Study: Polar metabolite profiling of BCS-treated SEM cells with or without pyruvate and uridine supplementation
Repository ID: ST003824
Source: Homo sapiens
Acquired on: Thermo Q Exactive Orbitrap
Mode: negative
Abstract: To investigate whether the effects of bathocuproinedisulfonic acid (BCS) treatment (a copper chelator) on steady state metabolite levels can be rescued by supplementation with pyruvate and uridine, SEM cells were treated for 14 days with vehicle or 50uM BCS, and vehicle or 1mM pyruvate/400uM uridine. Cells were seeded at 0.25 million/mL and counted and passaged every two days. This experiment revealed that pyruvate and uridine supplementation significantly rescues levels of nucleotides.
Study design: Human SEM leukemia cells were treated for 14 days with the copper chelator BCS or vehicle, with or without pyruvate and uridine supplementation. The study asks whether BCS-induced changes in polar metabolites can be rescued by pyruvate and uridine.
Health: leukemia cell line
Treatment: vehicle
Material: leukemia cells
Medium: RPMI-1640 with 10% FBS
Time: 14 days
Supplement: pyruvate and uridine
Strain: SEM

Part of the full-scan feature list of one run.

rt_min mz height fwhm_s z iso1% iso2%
18.51 424.829 9.9e4 8 1 30 -
18.52 366.844 7.1e5 10 1 4 -
18.52 432.816 6.3e5 8 1 6 11
18.52 180.932 1.2e5 11 - - -
18.52 288.895 9.4e4 11 - - -
18.52 872.653 7.6e4 6 - - -
18.52 383.856 6.7e4 8 - - -
18.52 652.733 6.2e4 3 - - -
18.54 660.720 9.2e4 6 1 18 23
18.54 594.747 7.0e4 9 - - -
18.55 182.931 1.4e6 18 1 3 7
18.55 326.852 1.1e6 11 - - -
18.55 782.661 8.7e4 6 - - -
18.57 488.782 2.1e5 9 - - -
18.57 554.755 1.5e5 8 1 12 -
18.57 368.842 1.0e5 9 - - -
18.57 676.696 7.0e4 6 1 37 -
18.57 129.019 5.0e5 15 - - -
18.57 200.942 1.7e5 17 - - -
18.57 328.849 1.7e5 9 - - -
18.57 570.729 1.3e5 6 - - -
18.57 161.957 1.3e5 17 - - -
18.57 180.952 9.6e4 18 - - -
18.57 440.802 7.7e4 7 - - -
18.57 610.723 7.1e4 7 - - -
18.60 448.789 3.7e5 8 1 7 22
18.60 464.763 3.1e5 9 1 7 31
18.60 140.940 2.1e5 18 - - -
18.60 504.755 1.6e5 8 - - -
18.60 156.952 1.4e5 18 - - -
18.60 692.670 7.3e4 6 1 40 42
18.60 302.890 6.5e4 9 - - -
18.62 382.818 4.7e5 9 1 4 20
18.62 334.896 2.7e5 3 - - -
18.62 342.826 8.2e5 14 1 4 23
18.62 194.908 2.2e5 18 - - -
18.62 112.988 9.3e4 27 - - -
18.62 304.869 7.9e4 11 - - -
18.64 398.792 3.7e5 14 - - -
18.64 520.729 1.2e5 12 - - -
18.64 586.703 9.5e4 9 1 8 39
18.65 400.790 9.3e4 14 - - -
18.65 141.974 8.3e4 25 - - -
18.67 95.986 1.3e6 25 - - -
18.67 276.853 1.3e6 19 1 2 22
18.67 139.975 1.0e6 26 - - -
18.67 480.737 2.5e5 22 1 5 38
18.67 320.844 1.3e5 20 - - -
18.67 536.702 1.0e5 22 - - -
18.67 602.676 9.7e4 11 - - -
18.67 177.931 8.4e4 19 - - -
18.67 119.002 6.3e4 25 - - -
18.69 358.799 6.5e5 19 1 5 -
18.70 97.984 9.2e4 23 - - -
18.72 376.771 1.1e5 17 - - -
18.72 552.677 6.6e4 17 - - -
18.72 91.022 1.4e6 25 - - -
18.72 198.905 1.3e6 19 1 2 14
18.72 154.915 1.1e6 20 - - -
18.72 292.827 6.8e5 15 - - -
18.72 238.859 6.7e5 15 - - -
18.72 374.773 3.4e5 17 - - -
18.72 414.766 3.0e5 19 1 5 32
18.72 496.711 2.1e5 21 - - -
18.72 294.826 2.1e5 14 - - -
18.72 360.797 1.8e5 19 - - -
18.72 74.968 1.7e5 23 - - -
18.72 156.913 1.6e5 20 - - -
18.72 114.980 7.5e4 25 - - -
18.75 336.818 2.4e5 15 - - -
18.75 498.709 9.9e4 17 - - -
18.75 237.864 7.7e4 13 - - -
18.75 216.916 6.1e4 17 - - -
18.77 338.816 7.1e4 14 - - -
18.78 474.729 6.2e4 12 - - -
18.80 430.740 1.3e5 15 - - -
18.80 436.773 7.1e4 16 - - -
18.80 432.738 6.1e4 13 - - -
18.80 512.685 1.0e5 12 - - -
18.80 618.652 8.9e4 22 - - -
18.80 112.988 8.9e4 22 - - -
18.80 634.626 7.5e4 12 - - -
18.83 244.906 3.8e5 6 - - -
18.83 326.851 2.9e5 6 - - -
18.83 366.844 1.1e5 5 - - -
18.87 448.789 8.9e4 5 - - -
18.93 99.009 3.1e5 11 - - -
19.06 91.022 1.5e6 6 - - -
19.09 100.985 5.2e5 14 - - -
19.14 112.988 8.5e4 17 - - -
19.17 117.019 4.3e5 23 - - -
19.19 366.844 1.1e5 19 - - -
19.19 432.816 7.6e4 17 - - -
19.22 244.906 2.3e5 31 - - -
19.22 310.877 1.5e5 35 - - -
19.30 91.022 1.4e6 5 - - -
19.35 117.019 4.1e5 8 - - -
19.35 99.009 3.1e5 8 - - -
19.35 350.870 1.1e5 29 - - -
19.35 416.841 7.1e4 22 - - -
19.40 112.988 7.5e4 6 - - -
19.43 99.009 2.9e5 6 1 6 -
19.47 400.868 6.9e4 6 - - -
19.51 117.019 4.2e5 13 - - -
19.58 366.970 6.5e4 30 1 17 -
19.58 112.988 9.3e4 13 - - -
19.66 135.030 7.1e5 52 - - -
19.69 117.019 4.2e5 8 - - -
19.74 112.988 7.3e4 6 - - -
19.90 117.019 3.7e5 6 - - -
19.90 112.988 8.2e4 8 - - -
